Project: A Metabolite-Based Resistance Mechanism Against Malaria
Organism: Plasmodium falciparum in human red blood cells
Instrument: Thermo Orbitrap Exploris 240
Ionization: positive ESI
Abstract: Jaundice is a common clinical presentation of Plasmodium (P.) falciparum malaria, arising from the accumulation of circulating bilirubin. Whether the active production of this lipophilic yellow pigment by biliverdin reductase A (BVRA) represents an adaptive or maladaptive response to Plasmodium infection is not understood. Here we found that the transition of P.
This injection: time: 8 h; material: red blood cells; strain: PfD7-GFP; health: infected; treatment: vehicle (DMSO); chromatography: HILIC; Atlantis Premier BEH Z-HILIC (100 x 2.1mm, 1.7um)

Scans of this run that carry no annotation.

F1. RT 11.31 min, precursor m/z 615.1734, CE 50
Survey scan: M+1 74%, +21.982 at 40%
dominant, above 50% of base peak: 87.0828	539.4632.

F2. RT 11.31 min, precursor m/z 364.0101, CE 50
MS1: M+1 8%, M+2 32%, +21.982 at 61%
dominant, above 50% of base peak: 260.9829. major, 15-50%: 54.1839	67.6659	232.9883.

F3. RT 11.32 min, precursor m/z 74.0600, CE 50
dominant, above 50% of base peak: 46.0650. minor, 4-15%: 74.0602.

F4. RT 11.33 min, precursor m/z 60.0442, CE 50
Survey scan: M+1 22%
dominant, above 50% of base peak: 60.0443. major, 15-50%: 43.0178. trace, below 4%: 42.0337	57.2576.

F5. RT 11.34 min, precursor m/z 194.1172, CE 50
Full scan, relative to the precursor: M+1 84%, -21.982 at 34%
dominant, above 50% of base peak: 135.0438	194.1174. major, 15-50%: 58.0650	107.0490. minor, 4-15%: 52.9520.

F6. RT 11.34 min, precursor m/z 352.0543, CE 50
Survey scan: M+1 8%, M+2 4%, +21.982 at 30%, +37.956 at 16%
dominant, above 50% of base peak: 103.0888	148.9604	223.0124	310.3652.

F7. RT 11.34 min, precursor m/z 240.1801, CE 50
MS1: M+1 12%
dominant, above 50% of base peak: 110.4388	111.5138	122.9262.

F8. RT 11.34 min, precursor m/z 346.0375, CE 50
dominant, above 50% of base peak: 59.5240	99.7174	136.1710	301.0096.

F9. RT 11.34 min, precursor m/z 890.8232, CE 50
dominant, above 50% of base peak: 110.0711. major, 15-50%: 142.8654	192.1648	283.9998.

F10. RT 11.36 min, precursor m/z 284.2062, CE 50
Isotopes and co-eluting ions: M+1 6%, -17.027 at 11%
dominant, above 50% of base peak: 54.1268	254.0940.

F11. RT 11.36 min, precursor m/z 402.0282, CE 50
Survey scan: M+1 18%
dominant, above 50% of base peak: 53.9509	108.5126	126.0780	131.4485	131.5396	352.8566.

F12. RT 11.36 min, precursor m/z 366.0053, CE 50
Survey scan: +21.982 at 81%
dominant, above 50% of base peak: 66.3031	79.1883	125.4135	222.8157	232.5697	235.8162.

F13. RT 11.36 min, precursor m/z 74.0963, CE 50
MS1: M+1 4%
dominant, above 50% of base peak: 74.0964. minor, 4-15%: 46.0650.

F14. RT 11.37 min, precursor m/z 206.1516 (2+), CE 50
dominant, above 50% of base peak: 84.0807	206.1513. major, 15-50%: 58.0652	70.0652. minor, 4-15%: 105.2273	121.8584	125.2222	184.1569	198.8508	241.1532.

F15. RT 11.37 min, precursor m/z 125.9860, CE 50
dominant, above 50% of base peak: 46.4791	73.8092	104.5383	108.0448. major, 15-50%: 93.3664.

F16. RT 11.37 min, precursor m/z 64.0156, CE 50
dominant, above 50% of base peak: 43.0037	47.4757	49.1363	56.3714.

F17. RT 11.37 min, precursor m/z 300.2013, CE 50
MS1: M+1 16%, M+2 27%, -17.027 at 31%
dominant, above 50% of base peak: 52.6455	61.0139	64.6435	68.3109	70.9020	71.3064	94.5689	153.7155	203.5183.

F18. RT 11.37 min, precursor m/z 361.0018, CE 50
dominant, above 50% of base peak: 59.2152	73.5486	95.1713	121.7022	122.5638	128.7372	139.5114	193.3137	199.5186	262.6775.

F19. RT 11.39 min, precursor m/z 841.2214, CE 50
dominant, above 50% of base peak: 110.0712	811.2131. major, 15-50%: 89.7128	140.2187	220.0115.

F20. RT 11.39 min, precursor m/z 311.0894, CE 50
dominant, above 50% of base peak: 58.2501	82.1411	107.5248	111.5150	206.8877.

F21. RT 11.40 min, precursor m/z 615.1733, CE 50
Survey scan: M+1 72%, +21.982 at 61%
dominant, above 50% of base peak: 64.9993	87.9396	94.1116	117.0012	155.2029	295.0368.

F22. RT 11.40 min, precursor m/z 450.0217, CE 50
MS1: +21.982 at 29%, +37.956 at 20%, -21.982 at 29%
dominant, above 50% of base peak: 93.2874	103.4753	140.0913	179.2634	198.8260	313.3461.

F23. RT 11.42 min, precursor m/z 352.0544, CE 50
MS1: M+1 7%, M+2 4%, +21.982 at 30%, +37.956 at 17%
dominant, above 50% of base peak: 94.3740	100.4182	298.2946.

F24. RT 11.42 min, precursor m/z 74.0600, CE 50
dominant, above 50% of base peak: 46.0650. minor, 4-15%: 74.0602.

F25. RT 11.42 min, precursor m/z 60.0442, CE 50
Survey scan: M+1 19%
dominant, above 50% of base peak: 60.0443. major, 15-50%: 43.0178. trace, below 4%: 42.0023	42.0337	43.2240	51.1751	52.7548.

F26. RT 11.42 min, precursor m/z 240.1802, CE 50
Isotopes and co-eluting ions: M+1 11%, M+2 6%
dominant, above 50% of base peak: 73.6769	75.3749	81.7117	141.2509	180.5114.

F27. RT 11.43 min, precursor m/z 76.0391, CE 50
dominant, above 50% of base peak: 73.0314	76.0394.

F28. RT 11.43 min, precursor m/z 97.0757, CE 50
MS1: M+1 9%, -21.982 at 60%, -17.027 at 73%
dominant, above 50% of base peak: 97.0755. major, 15-50%: 50.4069.

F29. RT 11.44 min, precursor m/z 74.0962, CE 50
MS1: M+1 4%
dominant, above 50% of base peak: 74.0963. minor, 4-15%: 46.0650.

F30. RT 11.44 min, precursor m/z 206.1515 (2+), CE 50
dominant, above 50% of base peak: 206.1519. major, 15-50%: 58.0651	70.0651	84.0806. minor, 4-15%: 60.0807	128.1066	184.1567	241.1545. trace, below 4%: 63.8977	140.5945	141.9109	150.6911	166.2542	254.0152	376.9984.
